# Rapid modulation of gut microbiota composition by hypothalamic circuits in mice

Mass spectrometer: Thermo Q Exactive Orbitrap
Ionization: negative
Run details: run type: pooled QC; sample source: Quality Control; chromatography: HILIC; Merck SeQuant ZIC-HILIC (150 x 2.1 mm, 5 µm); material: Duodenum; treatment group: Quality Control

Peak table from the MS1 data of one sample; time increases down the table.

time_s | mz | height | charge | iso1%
57 | 379.2132 | 1.0e5 | - | -
57 | 365.1975 | 9.5e4 | - | -
57 | 416.2649 | 6.6e4 | - | -
57 | 381.1923 | 3.8e4 | - | -
60 | 91.0079 | 5.4e5 | - | -
60 | 349.2408 | 3.4e5 | - | -
60 | 91.0089 | 2.2e5 | - | -
60 | 90.9812 | 1.7e5 | - | -
60 | 158.9921 | 1.3e5 | - | -
60 | 91.0104 | 1.1e5 | - | -
60 | 79.9566 | 8.3e4 | - | -
60 | 79.9549 | 4.8e4 | - | -
64 | 135.9722 | 4.7e5 | - | -
64 | 96.0100 | 3.5e5 | - | -
64 | 510.2525 | 2.6e5 | - | -
64 | 166.0155 | 2.4e5 | - | -
64 | 323.1283 | 1.3e5 | - | -
64 | 158.0106 | 8.5e4 | - | -
64 | 555.3195 | 3.7e4 | - | -
67 | 235.0256 | 5.5e5 | - | -
67 | 313.0993 | 4.4e5 | - | -
67 | 144.9930 | 2.7e5 | - | -
67 | 137.0005 | 1.1e5 | - | -
67 | 144.0466 | 9.7e4 | - | -
67 | 886.5552 | 8.2e4 | - | -
67 | 153.0316 | 7.7e4 | - | -
70 | 138.0209 | 5.6e5 | - | -
70 | 185.0828 | 3.5e5 | - | -
70 | 281.0988 | 2.9e5 | - | -
70 | 257.1759 | 1.8e5 | - | -
70 | 132.0501 | 1.1e5 | - | -
70 | 233.1551 | 1.1e5 | - | -
70 | 129.0319 | 9.0e4 | - | -
70 | 107.9951 | 5.1e4 | - | -
70 | 164.0477 | 4.9e4 | - | -
70 | 112.0166 | 3.9e4 | - | -
70 | 88.0046 | 3.9e4 | - | -
70 | 100.0049 | 3.9e4 | - | -
74 | 141.9249 | 5.5e5 | - | -
74 | 121.0057 | 2.9e5 | - | -
74 | 441.2412 | 2.9e5 | - | -
74 | 148.0450 | 2.9e5 | - | -
74 | 140.9874 | 2.7e5 | - | -
74 | 392.2291 | 2.5e5 | - | -
74 | 118.0173 | 1.8e5 | - | -
74 | 143.0725 | 1.6e5 | - | -
74 | 222.0120 | 1.4e5 | - | -
74 | 109.0420 | 1.4e5 | - | -
74 | 63.9925 | 8.8e4 | - | -
74 | 110.0009 | 8.3e4 | - | -
74 | 122.0261 | 2.5e4 | - | -
77 | 218.9655 | 4.7e5 | - | -
77 | 271.2274 | 3.6e5 | - | -
77 | 227.1293 | 2.5e5 | - | -
77 | 329.2333 | 2.1e5 | - | -
77 | 126.9304 | 2.0e5 | - | -
77 | 383.3532 | 1.9e5 | - | -
77 | 227.0930 | 1.8e5 | - | -
77 | 381.3373 | 1.7e5 | - | -
77 | 355.3217 | 1.4e5 | - | -
77 | 436.2546 | 1.3e5 | - | -
77 | 220.9629 | 1.3e5 | - | -
77 | 327.2906 | 1.0e5 | - | -
77 | 79.9566 | 1.0e5 | - | -
77 | 126.9063 | 9.7e4 | - | -
77 | 169.0881 | 4.1e4 | - | -
80 | 143.0361 | 6.6e5 | - | -
80 | 285.1706 | 4.8e5 | - | -
80 | 201.1138 | 4.0e5 | - | -
80 | 137.0256 | 3.8e5 | - | -
80 | 134.0009 | 3.6e5 | - | -
80 | 159.0674 | 3.5e5 | - | -
80 | 377.1581 | 3.4e5 | - | -
80 | 127.0414 | 2.7e5 | - | -
80 | 387.2388 | 2.2e5 | - | -
80 | 199.0985 | 2.1e5 | - | -
80 | 113.0257 | 2.0e5 | - | -
80 | 348.1666 | 1.4e5 | - | -
80 | 269.1394 | 1.1e5 | - | -
80 | 96.9598 | 4.5e4 | - | -
84 | 375.2753 | 6.6e5 | - | -
84 | 91.0015 | 5.9e5 | - | -
84 | 373.2596 | 4.1e5 | - | -
84 | 134.8959 | 3.9e5 | - | -
84 | 389.2544 | 3.7e5 | - | -
84 | 283.1548 | 3.7e5 | - | -
84 | 100.9346 | 3.7e5 | - | -
84 | 197.8086 | 3.5e5 | - | -
84 | 195.8114 | 3.1e5 | - | -
84 | 161.0830 | 2.7e5 | - | -
84 | 94.0054 | 2.3e5 | - | -
84 | 214.1089 | 2.3e5 | - | -
84 | 71.0139 | 2.2e5 | - | -
84 | 136.8928 | 1.5e5 | - | -
84 | 91.0277 | 1.4e5 | - | -
84 | 135.0212 | 1.3e5 | - | -
84 | 145.9247 | 1.2e5 | - | -
84 | 140.0366 | 8.6e4 | - | -
84 | 167.8377 | 7.5e4 | - | -
84 | 394.1953 | 7.4e4 | - | -
84 | 299.1500 | 6.5e4 | - | -
84 | 134.0373 | 4.1e4 | - | -
87 | 195.0340 | 6.2e5 | - | -
87 | 144.0677 | 5.7e5 | - | -
87 | 293.1789 | 5.5e5 | - | -
87 | 188.0935 | 4.0e5 | - | -
87 | 106.0422 | 3.6e5 | - | -
87 | 216.1245 | 3.3e5 | - | -
87 | 161.0466 | 3.2e5 | - | -
87 | 156.0676 | 2.6e5 | - | -
87 | 173.0829 | 2.4e5 | - | -
87 | 165.0315 | 1.9e5 | - | -
87 | 241.1085 | 1.9e5 | - | -
87 | 191.0104 | 1.6e5 | - | -
87 | 395.2075 | 1.0e5 | - | -
87 | 139.0161 | 5.5e4 | - | -
90 | 434.2370 | 6.3e5 | - | -
90 | 176.0394 | 5.6e5 | - | -
90 | 277.1223 | 5.6e5 | - | -
90 | 204.0671 | 4.1e5 | - | -
90 | 96.9610 | 3.7e5 | - | -
90 | 116.9084 | 2.9e5 | - | -
90 | 243.1238 | 2.7e5 | - | -
90 | 263.0591 | 2.6e5 | - | -
90 | 79.9567 | 2.4e5 | - | -
90 | 183.0052 | 2.1e5 | - | -
90 | 311.1687 | 2.0e5 | - | -
90 | 87.0093 | 1.9e5 | - | -
90 | 171.0673 | 1.9e5 | - | -
90 | 118.9054 | 1.7e5 | - | -
90 | 173.0466 | 1.7e5 | - | -
90 | 443.2559 | 1.5e5 | - | -
90 | 142.0520 | 1.4e5 | - | -
90 | 391.1786 | 1.3e5 | - | -
90 | 162.8951 | 1.2e5 | - | -
90 | 84.9436 | 6.6e4 | - | -
93 | 449.2218 | 2.5e5 | - | -
93 | 393.1941 | 2.5e5 | - | -
93 | 416.2112 | 1.9e5 | - | -
93 | 583.2937 | 1.9e5 | - | -
93 | 89.0304 | 1.8e5 | - | -
93 | 344.1539 | 1.0e5 | - | -
97 | 204.9818 | 3.7e5 | - | -
97 | 353.0337 | 2.4e5 | - | -
97 | 347.1865 | 1.0e5 | - | -
97 | 266.0449 | 8.9e4 | - | -
97 | 189.9505 | 6.9e4 | - | -
97 | 186.9559 | 4.2e4 | - | -
100 | 219.0149 | 5.7e5 | - | -
100 | 260.0231 | 4.6e5 | - | -
100 | 401.2183 | 4.2e5 | - | -
100 | 261.0070 | 4.0e5 | - | -
100 | 263.0406 | 3.8e5 | - | -
100 | 469.2802 | 1.8e5 | - | -
100 | 471.2423 | 9.3e4 | - | -
100 | 171.0305 | 6.3e4 | - | -
103 | 137.0367 | 5.7e5 | - | -
103 | 385.1869 | 4.9e5 | - | -
103 | 426.1954 | 4.8e5 | - | -
103 | 130.9312 | 1.7e5 | - | -
103 | 174.0781 | 1.6e5 | - | -
103 | 273.0372 | 1.5e5 | - | -
103 | 139.0082 | 1.3e5 | - | -
103 | 311.0232 | 1.1e5 | - | -
106 | 71.0139 | 5.0e5 | - | -
106 | 243.9680 | 4.2e5 | - | -
106 | 188.0935 | 4.1e5 | - | -
106 | 223.1014 | 3.0e5 | - | -
106 | 379.2127 | 2.6e5 | - | -
106 | 187.0255 | 2.4e5 | - | -
106 | 275.0233 | 2.4e5 | - | -
106 | 492.2783 | 1.8e5 | - | -
106 | 465.3218 | 1.7e5 | - | -
106 | 377.1971 | 1.5e5 | - | -
106 | 239.0266 | 1.2e5 | - | -
106 | 189.0777 | 1.1e5 | - | -
106 | 261.1346 | 6.0e4 | - | -
106 | 187.8616 | 4.5e4 | - | -
106 | 140.9874 | 4.1e4 | - | -
110 | 159.0309 | 4.5e5 | - | -
110 | 152.9874 | 2.8e5 | - | -
110 | 418.2270 | 1.3e5 | - | -
110 | 527.2672 | 9.8e4 | - | -
110 | 229.1193 | 9.6e4 | - | -
110 | 411.2028 | 6.7e4 | - | -
110 | 193.0368 | 6.7e4 | - | -
113 | 462.2854 | 6.7e5 | - | -
113 | 274.0388 | 5.7e5 | - | -
113 | 160.8430 | 5.1e5 | - | -
113 | 413.1818 | 4.9e5 | - | -
113 | 346.1693 | 4.7e5 | - | -
113 | 162.8402 | 4.4e5 | - | -
113 | 366.1016 | 3.6e5 | - | -
113 | 629.3343 | 3.1e5 | - | -
113 | 389.0912 | 2.5e5 | - | -
113 | 317.0335 | 2.5e5 | - | -
113 | 480.2786 | 2.3e5 | 1 | 32
113 | 251.0595 | 1.8e5 | - | -
113 | 374.1645 | 1.6e5 | - | -
113 | 164.8372 | 1.4e5 | - | -
